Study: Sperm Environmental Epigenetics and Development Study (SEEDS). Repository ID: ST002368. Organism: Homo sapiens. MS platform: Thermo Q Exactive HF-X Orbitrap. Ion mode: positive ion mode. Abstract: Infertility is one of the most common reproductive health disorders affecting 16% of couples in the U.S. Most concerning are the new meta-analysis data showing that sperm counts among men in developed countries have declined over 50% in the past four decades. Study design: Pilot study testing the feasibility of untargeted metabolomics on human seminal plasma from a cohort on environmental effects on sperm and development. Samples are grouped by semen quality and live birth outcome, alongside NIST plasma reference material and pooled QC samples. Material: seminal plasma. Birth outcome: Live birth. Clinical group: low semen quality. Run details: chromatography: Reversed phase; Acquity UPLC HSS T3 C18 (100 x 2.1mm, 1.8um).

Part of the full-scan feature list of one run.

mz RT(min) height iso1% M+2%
101.0962 16.89 2.9e7 - -
149.0235 16.89 2.5e7 - -
163.0390 16.89 1.6e7 - -
393.2976 16.91 2.0e7 21 -
153.0058 16.94 1.5e7 - -
168.9859 16.94 3.3e6 - -
239.1618 16.99 5.0e6 - -
156.0997 17.02 1.9e6 - -
427.2821 17.02 1.4e6 - -
643.5280 17.02 1.1e6 - -
121.9874 17.05 2.5e7 - -
123.9931 17.05 1.0e7 - -
167.9880 17.05 5.8e6 - -
667.5281 17.05 1.2e6 - -
168.9859 17.07 3.5e6 - -
129.0304 17.15 2.7e7 - -
121.9874 17.15 2.6e7 - -
151.0054 17.15 1.8e7 - -
123.9931 17.15 1.1e7 - -
176.9228 17.15 1.5e6 - -
145.1337 17.18 2.4e6 - -
365.3027 17.18 2.1e6 - -
166.9807 17.18 1.5e6 - -
168.9859 17.20 4.3e6 - -
522.2383 17.23 1.1e6 - -
801.6852 17.23 1.0e6 - -
121.9873 17.26 2.8e7 - -
419.3156 17.26 1.3e7 28 -
859.6073 17.26 2.6e6 65 -
521.2411 17.26 1.7e6 - -
110.3225 17.26 9.4e5 - -
192.0086 17.28 2.9e7 - -
129.0304 17.28 2.8e7 - -
153.0058 17.28 2.2e7 - -
173.0786 17.28 9.1e6 - -
167.9880 17.28 6.7e6 - -
149.0235 17.28 6.3e6 10 -
163.0391 17.28 4.7e6 - -
168.9859 17.28 4.5e6 - -
181.0496 17.28 4.4e6 - -
877.7272 17.28 3.0e6 - -
113.1074 17.28 1.8e6 - -
167.9785 17.28 1.1e6 - -
239.1060 17.28 9.2e5 - -
455.3134 17.34 5.3e6 28 -
134.9587 17.36 1.9e7 - -
153.0058 17.39 2.1e7 - -
173.0289 17.39 1.9e7 - -
123.9931 17.39 1.2e7 - -
878.7306 17.39 2.0e6 - -
183.0994 17.39 1.4e6 - -
569.4547 17.42 2.1e6 - -
675.5442 17.44 1.7e7 - -
834.6807 17.47 2.8e6 49 -
83.0604 17.52 2.7e7 - -
604.6034 17.52 1.5e6 - -
701.5599 17.55 1.4e7 - -
644.5958 17.55 5.2e6 38 -
379.7418 17.55 4.5e6 - -
379.2429 17.55 4.4e6 - -
153.0058 17.57 2.3e7 - -
173.0289 17.57 1.9e7 - -
74.0965 17.57 1.8e7 - -
108.0809 17.57 1.8e7 - -
187.0942 17.57 1.2e6 - -
469.3291 17.63 1.0e7 28 -
447.3450 17.71 2.3e6 30 -
670.6117 17.71 2.1e6 - -
157.0837 17.79 2.1e7 - -
201.0066 17.79 2.0e7 - -
185.1150 17.79 4.1e6 - -
158.9642 17.79 3.3e6 - -
185.0786 17.79 1.5e6 - -
143.0680 17.79 1.0e6 - -
725.5575 17.86 2.8e7 43 -
184.0735 17.86 8.8e6 - -
380.2508 17.86 7.0e6 - -
380.7500 17.86 6.5e6 - -
396.2641 17.86 6.3e6 72 -
379.2505 17.86 4.4e6 - -
619.5278 17.94 1.0e6 - -
153.0058 17.97 2.6e7 - -
134.9587 17.97 2.0e7 - -
123.9931 17.97 1.4e7 - -
90.9767 17.97 3.7e6 - -
837.6829 17.97 3.3e6 54 -
173.0786 17.99 9.5e6 - -
171.0993 17.99 4.0e6 - -
157.0837 18.02 1.9e7 - -
815.7013 18.02 1.0e7 54 -
153.0888 18.02 2.9e6 - -
693.5589 18.02 1.2e6 56 -
806.5709 18.07 4.6e6 - -
129.0304 18.15 2.5e7 - -
153.0058 18.15 2.4e7 - -
123.9931 18.15 1.3e7 - -
780.5524 18.18 4.7e6 - -
166.9808 18.18 2.5e6 - -
520.5093 18.21 2.2e7 - -
758.5703 18.21 1.6e7 45 -
